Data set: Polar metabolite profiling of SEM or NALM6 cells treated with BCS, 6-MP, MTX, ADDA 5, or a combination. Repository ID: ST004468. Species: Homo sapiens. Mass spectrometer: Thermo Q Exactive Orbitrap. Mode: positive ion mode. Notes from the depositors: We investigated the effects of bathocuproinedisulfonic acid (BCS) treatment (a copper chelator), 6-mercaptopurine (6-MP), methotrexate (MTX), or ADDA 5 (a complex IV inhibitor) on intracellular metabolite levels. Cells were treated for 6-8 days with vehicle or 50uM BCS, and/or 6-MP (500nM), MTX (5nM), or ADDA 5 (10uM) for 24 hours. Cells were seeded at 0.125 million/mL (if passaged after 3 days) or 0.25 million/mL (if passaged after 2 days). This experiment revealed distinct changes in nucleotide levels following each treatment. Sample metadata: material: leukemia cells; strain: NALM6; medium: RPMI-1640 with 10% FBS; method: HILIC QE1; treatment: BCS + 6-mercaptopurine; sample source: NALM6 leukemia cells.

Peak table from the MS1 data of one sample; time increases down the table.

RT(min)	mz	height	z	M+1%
14.67	174.997	3.1e4	-	-
14.70	81.045	6.0e4	-	-
14.72	165.069	2.7e4	-	-
14.83	409.072	3.6e5	1	16
14.83	119.085	2.1e5	-	-
14.83	327.139	1.3e5	-	-
14.83	414.026	1.2e5	-	-
14.83	436.009	6.3e4	-	-
14.83	734.981	5.3e4	-	-
14.83	162.066	3.5e4	-	-
14.83	121.028	3.5e4	-	-
14.83	234.917	3.5e4	-	-
14.83	183.040	3.5e4	-	-
14.83	186.039	3.3e4	-	-
14.83	338.341	2.7e4	-	-
14.86	329.112	2.7e4	-	-
14.91	164.034	3.7e4	-	-
14.91	190.034	3.6e4	-	-
14.91	238.167	3.6e4	-	-
14.91	225.071	3.5e4	-	-
14.94	126.066	4.8e4	-	-
14.94	176.055	3.1e4	-	-
14.97	164.045	2.8e4	-	-
15.00	117.113	7.5e4	-	-
15.00	424.966	4.3e4	-	-
15.00	179.045	4.2e4	-	-
15.00	99.055	3.0e4	-	-
15.05	206.113	5.5e4	-	-
15.08	176.139	1.8e5	-	-
15.08	248.123	4.9e4	-	-
15.08	106.086	3.8e4	-	-
15.08	197.001	2.7e4	-	-
15.10	430.000	3.5e5	1	18
15.10	428.384	9.2e4	-	-
15.10	368.164	5.8e4	-	-
15.10	478.920	5.8e4	-	-
15.10	445.382	5.3e4	-	-
15.10	184.073	4.9e4	-	-
15.10	100.076	3.9e4	-	-
15.10	272.185	3.8e4	-	-
15.10	173.092	3.5e4	-	-
15.10	364.023	3.4e4	-	-
15.10	193.122	3.4e4	-	-
15.16	456.938	3.9e5	1	16
15.16	221.113	1.4e5	-	-
15.16	434.956	7.9e4	-	-
15.16	96.044	6.3e4	-	-
15.16	354.227	6.1e4	-	-
15.16	450.930	5.6e4	-	-
15.16	164.143	5.5e4	-	-
15.16	221.055	5.5e4	-	-
15.16	153.091	5.5e4	-	-
15.16	472.912	5.4e4	-	-
15.16	343.147	4.8e4	-	-
15.16	136.075	4.5e4	-	-
15.16	118.082	4.3e4	-	-
15.16	100.039	4.2e4	-	-
15.16	121.076	3.7e4	-	-
15.16	448.232	3.6e4	-	-
15.16	187.180	3.6e4	-	-
15.16	112.087	3.6e4	-	-
15.16	384.158	3.6e4	-	-
15.16	110.071	3.6e4	-	-
15.16	431.384	3.6e4	-	-
15.16	169.133	3.2e4	-	-
15.16	261.121	3.0e4	-	-
15.19	444.379	1.5e5	-	-
15.19	229.129	1.1e5	-	-
15.19	143.081	9.8e4	-	-
15.19	172.108	7.3e4	-	-
15.19	230.027	6.4e4	-	-
15.19	117.138	5.3e4	-	-
15.19	196.133	4.9e4	-	-
15.19	118.050	4.5e4	-	-
15.19	72.044	4.3e4	-	-
15.19	152.107	3.7e4	-	-
15.19	180.174	3.1e4	-	-
15.21	185.184	5.1e4	-	-
15.24	252.105	3.9e4	-	-
15.24	182.009	3.9e4	-	-
15.24	214.143	3.6e4	-	-
15.24	140.070	3.4e4	-	-
15.27	202.118	5.1e5	1	10
15.27	236.123	1.3e5	-	-
15.27	270.148	1.2e5	-	-
15.27	412.389	6.8e4	-	-
15.27	410.373	6.4e4	-	-
15.27	170.044	5.4e4	-	-
15.27	158.081	5.3e4	-	-
15.27	456.231	5.2e4	-	-
15.27	157.061	4.4e4	-	-
15.27	123.091	4.3e4	-	-
15.27	154.097	3.7e4	-	-
15.27	304.899	3.7e4	-	-
15.27	128.107	3.6e4	-	-
15.27	84.081	3.6e4	-	-
15.27	122.060	3.4e4	-	-
15.27	244.088	3.3e4	-	-
15.27	130.159	3.2e4	-	-
15.27	97.076	3.2e4	-	-
15.27	124.041	3.2e4	-	-
15.27	209.165	2.8e4	-	-
15.32	101.074	1.2e5	-	-
15.32	227.066	3.2e4	-	-
15.35	286.248	7.9e4	-	-
15.35	378.900	3.2e4	-	-
15.35	250.177	3.1e4	-	-
15.35	190.061	3.0e4	-	-
15.35	273.960	2.7e4	-	-
15.38	367.093	5.9e4	-	-
15.38	421.334	5.0e4	-	-
15.38	237.169	4.2e4	-	-
15.38	507.259	4.0e4	-	-
15.38	118.090	3.7e4	-	-
15.38	186.112	3.6e4	-	-
15.38	101.044	3.2e4	-	-
15.40	84.044	2.8e5	-	-
15.40	102.068	1.2e5	-	-
15.40	449.337	1.1e5	1	33
15.40	249.108	5.5e4	-	-
15.40	98.096	4.5e4	-	-
15.40	374.362	4.0e4	-	-
15.40	315.174	3.9e4	-	-
15.40	113.034	3.8e4	-	-
15.40	175.148	3.2e4	-	-
15.40	270.242	3.1e4	-	-
15.40	194.092	3.1e4	-	-
15.40	158.986	3.0e4	-	-
15.43	118.079	5.3e4	-	-
15.43	152.056	5.3e4	-	-
15.43	452.246	5.0e4	-	-
15.43	73.076	4.4e4	-	-
15.43	190.034	4.2e4	-	-
15.43	172.116	4.1e4	-	-
15.43	167.034	4.1e4	-	-
15.43	189.196	4.0e4	-	-
15.43	216.195	3.9e4	-	-
15.43	166.013	3.5e4	-	-
15.43	399.250	3.5e4	-	-
15.43	169.086	3.3e4	-	-
15.46	122.006	4.6e4	-	-
15.46	256.983	3.7e4	-	-
15.46	485.219	3.3e4	-	-
15.49	187.180	3.8e4	-	-
15.54	98.071	3.5e5	-	-
15.54	99.079	2.3e5	-	-
15.54	749.992	1.0e5	-	-
15.54	125.084	9.0e4	-	-
15.54	124.041	4.5e4	-	-
15.54	126.066	3.6e4	-	-
15.54	198.055	2.9e4	-	-
15.57	119.085	3.0e5	-	-
15.57	207.097	1.3e5	-	-
15.57	88.087	5.4e4	-	-
15.57	149.059	5.2e4	-	-
15.57	143.045	4.6e4	-	-
15.57	118.090	4.5e4	-	-
15.57	178.061	4.4e4	-	-
15.57	103.075	4.3e4	-	-
15.57	137.046	3.4e4	-	-
15.57	193.122	3.3e4	-	-
15.57	468.241	3.3e4	-	-
15.57	205.060	3.3e4	-	-
15.57	174.001	3.2e4	-	-
15.60	180.109	5.1e4	-	-
15.60	184.073	4.6e4	-	-
15.60	178.035	3.6e4	-	-
15.60	137.034	2.8e4	-	-
15.62	76.039	9.6e4	-	-
15.62	114.066	5.9e4	-	-
15.65	101.074	1.1e5	-	-
15.65	101.076	4.4e4	-	-
15.65	307.267	4.3e4	-	-
15.65	165.067	3.6e4	-	-
15.65	117.138	3.6e4	-	-
15.65	193.133	3.5e4	-	-
15.68	189.087	8.0e4	-	-
15.68	363.010	5.1e4	-	-
15.68	137.065	4.7e4	-	-
15.68	164.034	3.5e4	-	-
15.68	273.032	3.5e4	-	-
15.68	132.065	3.4e4	-	-
15.73	128.107	3.6e4	-	-
15.73	175.180	3.5e4	-	-
15.73	180.102	3.4e4	-	-
15.76	97.076	3.3e4	-	-
15.79	122.006	6.0e4	-	-
15.79	305.141	5.5e4	-	-
15.79	201.123	3.3e4	-	-
15.79	322.031	2.9e4	-	-
15.81	377.984	4.6e4	-	-
15.84	798.998	3.9e5	1	38
15.84	803.953	8.4e4	-	-
15.84	710.076	5.5e4	-	-
15.84	338.034	3.5e4	-	-
15.84	226.159	3.5e4	-	-
15.84	238.180	2.7e4	-	-
15.87	503.230	5.8e4	-	-
15.87	421.334	3.6e4	-	-
15.87	448.232	3.1e4	-	-
